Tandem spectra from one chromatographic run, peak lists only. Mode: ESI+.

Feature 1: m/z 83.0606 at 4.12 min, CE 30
83.0605 999
56.0498 21

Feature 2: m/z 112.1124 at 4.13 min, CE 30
58.0655 999
112.1124 578

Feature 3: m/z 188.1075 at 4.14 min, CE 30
188.1074 999
142.1222 6

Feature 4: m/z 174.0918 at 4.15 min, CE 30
174.0918 999
146.0969 23

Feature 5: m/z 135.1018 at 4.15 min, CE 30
89.3682 999
62.9270 822

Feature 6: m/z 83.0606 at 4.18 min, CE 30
83.0605 999
56.0499 24

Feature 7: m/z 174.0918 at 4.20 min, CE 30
174.0918 999
146.0968 18

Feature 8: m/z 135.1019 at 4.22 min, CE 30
125.0713 999
50.3371 288
54.5010 219

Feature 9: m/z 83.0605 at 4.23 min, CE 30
83.0605 999
56.0499 23

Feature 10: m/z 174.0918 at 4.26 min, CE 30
174.0918 999
146.0964 8

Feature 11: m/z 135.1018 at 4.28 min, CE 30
125.0711 999
73.0651 298
107.8894 197
74.9238 185

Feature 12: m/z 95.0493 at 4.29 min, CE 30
95.0492 999
67.0544 546

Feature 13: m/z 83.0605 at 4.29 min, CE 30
83.0605 999
56.0498 20

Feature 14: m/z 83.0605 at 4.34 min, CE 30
83.0605 999
56.0498 24

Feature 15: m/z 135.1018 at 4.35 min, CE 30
125.0712 999
102.9826 162
118.9611 156
97.0445 153

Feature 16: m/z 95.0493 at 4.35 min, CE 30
95.0492 999
67.0545 194

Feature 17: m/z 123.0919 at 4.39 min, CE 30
123.0916 999
80.0575 24
67.0540 17

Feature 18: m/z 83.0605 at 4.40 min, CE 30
83.0605 999
56.0499 21

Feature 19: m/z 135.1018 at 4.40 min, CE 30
125.0712 999
73.0650 262

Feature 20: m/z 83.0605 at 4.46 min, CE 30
83.0605 999
56.0499 23

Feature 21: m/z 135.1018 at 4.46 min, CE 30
73.0649 999
76.3834 523
67.7144 484
56.7676 479
101.2252 472
112.2588 463

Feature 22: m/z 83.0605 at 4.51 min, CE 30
83.0605 999
56.0499 20

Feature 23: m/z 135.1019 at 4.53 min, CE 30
73.0649 999
62.0563 691
88.9574 690

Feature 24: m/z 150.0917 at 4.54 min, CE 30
150.0917 999
122.0602 13
91.0694 7

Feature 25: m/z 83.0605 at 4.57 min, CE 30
83.0605 999
56.0498 23

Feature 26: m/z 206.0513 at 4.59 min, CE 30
206.0512 999
164.0406 364
188.0922 70
165.0244 47
146.9725 20
188.0713 17
196.8637 14
164.0921 14
163.0329 13
146.0820 8

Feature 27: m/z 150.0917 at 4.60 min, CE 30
150.0917 999
122.0603 13

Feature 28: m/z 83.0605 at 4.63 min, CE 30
83.0605 999
56.0498 20

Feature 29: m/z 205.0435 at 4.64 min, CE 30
163.0327 999
205.0435 600
164.0167 95

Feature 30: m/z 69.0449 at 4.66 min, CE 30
69.0449 999

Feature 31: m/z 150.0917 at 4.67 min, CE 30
150.0917 999
122.0604 5

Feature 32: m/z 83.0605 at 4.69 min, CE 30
83.0605 999
56.0499 21

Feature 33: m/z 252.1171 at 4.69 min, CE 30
207.0588 999
206.0467 419
164.0362 97
174.0788 62
205.0444 40
224.0572 35
234.1144 31
165.0479 26
163.0324 24
132.0684 23
136.0623 23
165.0196 22
234.0764 22

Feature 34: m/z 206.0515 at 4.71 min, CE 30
206.0513 999
164.0406 352
188.0922 55
165.0246 54
163.0330 20
164.0919 9
146.0818 7

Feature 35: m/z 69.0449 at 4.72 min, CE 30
69.0449 999

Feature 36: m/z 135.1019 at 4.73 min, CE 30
101.9843 999
81.7041 979
125.5133 732
128.4400 685

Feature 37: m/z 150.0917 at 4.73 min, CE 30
150.0917 999
150.1281 10
150.0637 8
150.1211 6

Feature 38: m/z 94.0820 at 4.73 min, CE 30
67.0545 999
53.0390 769
79.0418 769

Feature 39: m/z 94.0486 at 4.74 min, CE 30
67.0545 999
53.0390 913
79.0418 875

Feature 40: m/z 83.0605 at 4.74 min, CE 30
83.0605 999
56.0499 20

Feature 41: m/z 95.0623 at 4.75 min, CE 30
68.0578 999
80.0451 774
54.0423 758

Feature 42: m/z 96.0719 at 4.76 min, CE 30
96.0719 999
69.0607 7

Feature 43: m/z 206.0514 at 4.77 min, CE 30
206.0511 999
164.0405 341
165.0246 56
188.0923 36
163.0328 15

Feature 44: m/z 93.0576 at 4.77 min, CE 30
93.0575 999
66.0466 104
67.0419 50
65.0387 14

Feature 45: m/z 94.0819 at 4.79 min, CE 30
67.0544 999
79.0418 878
53.0389 834

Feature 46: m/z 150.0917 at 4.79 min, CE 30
150.0917 999
150.1206 10
150.0547 7

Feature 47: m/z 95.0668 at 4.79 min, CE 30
95.0686 999
68.0578 7
80.0451 6
54.0424 5

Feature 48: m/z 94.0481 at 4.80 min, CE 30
67.0544 999
79.0417 953
53.0390 944

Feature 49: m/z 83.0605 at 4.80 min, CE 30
83.0605 999
56.0498 20

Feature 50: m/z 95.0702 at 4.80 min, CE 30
95.0686 999
80.0449 8
68.0579 8

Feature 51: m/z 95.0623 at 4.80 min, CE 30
68.0577 999
80.0450 755
54.0423 702

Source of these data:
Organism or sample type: Homo sapiens
Mass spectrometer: Thermo Q Exactive Plus Orbitrap
Time: time point 13
Material: jejunum lumen supernatant
Method: HILIC, positive mode
Run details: factor: Time point 13
Study: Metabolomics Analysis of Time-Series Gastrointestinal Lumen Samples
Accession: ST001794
